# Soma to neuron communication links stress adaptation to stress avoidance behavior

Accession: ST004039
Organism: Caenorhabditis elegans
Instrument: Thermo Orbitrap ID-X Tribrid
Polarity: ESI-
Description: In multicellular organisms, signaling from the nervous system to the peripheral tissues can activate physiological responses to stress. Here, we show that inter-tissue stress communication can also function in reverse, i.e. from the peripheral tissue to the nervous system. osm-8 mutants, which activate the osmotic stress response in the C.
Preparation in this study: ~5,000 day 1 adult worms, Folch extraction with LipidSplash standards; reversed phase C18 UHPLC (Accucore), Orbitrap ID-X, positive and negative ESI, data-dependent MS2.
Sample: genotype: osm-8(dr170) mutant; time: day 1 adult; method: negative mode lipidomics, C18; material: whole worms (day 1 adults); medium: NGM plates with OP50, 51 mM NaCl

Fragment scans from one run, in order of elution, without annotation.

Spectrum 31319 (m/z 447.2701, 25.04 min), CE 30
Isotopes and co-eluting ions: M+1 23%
> 405.288 : 273
> 365.267 : 562
> 283.266 : 1000
> 141.017 : 438
> 119.947 : 587
> 59.014 : 259

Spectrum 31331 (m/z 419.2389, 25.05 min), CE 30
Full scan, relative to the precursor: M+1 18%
> 255.232 : 970
> 212.103 : 386
> 141.017 : 889
> 59.014 : 1000

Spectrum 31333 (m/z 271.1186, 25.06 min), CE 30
> 122.467 : 748
> 120.920 : 804
> 60.364 : 875
> 55.288 : 1000

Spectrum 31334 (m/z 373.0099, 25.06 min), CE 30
> 237.148 : 172
> 143.991 : 283
> 141.017 : 426
> 127.001 : 696
> 118.938 : 159
> 61.988 : 1000
> 59.014 : 199

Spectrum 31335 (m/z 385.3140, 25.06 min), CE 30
> 369.283 : 1000
> 166.218 : 523
> 146.967 : 561
> 95.016 : 501

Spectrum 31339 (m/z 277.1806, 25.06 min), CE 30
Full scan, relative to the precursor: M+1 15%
> 277.184 : 1000
> 252.783 : 144
> 146.154 : 150
> 110.913 : 137
> 77.033 : 183

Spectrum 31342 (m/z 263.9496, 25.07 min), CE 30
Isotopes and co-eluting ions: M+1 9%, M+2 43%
> 235.747 : 721
> 213.894 : 724
> 213.014 : 746
> 210.132 : 903
> 197.843 : 812
> 196.767 : 736
> 184.957 : 1000
> 179.962 : 860
> 172.989 : 752
> 171.139 : 897
> 169.051 : 808
> 163.172 : 708
> 160.893 : 824
> 142.821 : 888
> 140.047 : 902
> 127.077 : 891
> 118.109 : 762
> 117.096 : 909
> 114.141 : 756
> 113.838 : 863
> 91.052 : 834
> 91.022 : 936
> 87.043 : 983
> 81.069 : 734
> 75.989 : 715
> 68.953 : 784
> 58.934 : 789
> 54.047 : 905

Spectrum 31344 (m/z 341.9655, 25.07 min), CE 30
> 246.174 : 222
> 239.042 : 237
> 224.871 : 193
> 112.986 : 1000
> 111.038 : 242
> 68.996 : 283
> 66.952 : 228
> 61.988 : 318

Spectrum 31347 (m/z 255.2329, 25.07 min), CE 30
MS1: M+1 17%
> 255.303 : 6
> 255.287 : 5
> 255.233 : 1000
> 255.205 : 26
> 255.161 : 7

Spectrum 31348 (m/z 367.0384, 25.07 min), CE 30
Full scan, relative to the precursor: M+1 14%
> 284.268 : 161
> 203.033 : 506
> 141.017 : 186
> 121.029 : 1000
> 59.014 : 101

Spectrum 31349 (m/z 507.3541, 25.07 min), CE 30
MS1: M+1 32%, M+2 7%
> 447.335 : 253
> 425.285 : 222
> 272.104 : 211
> 59.014 : 1000

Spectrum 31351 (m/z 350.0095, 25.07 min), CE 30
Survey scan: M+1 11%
> 261.172 : 211
> 121.030 : 1000
> 61.988 : 157
> 59.014 : 504
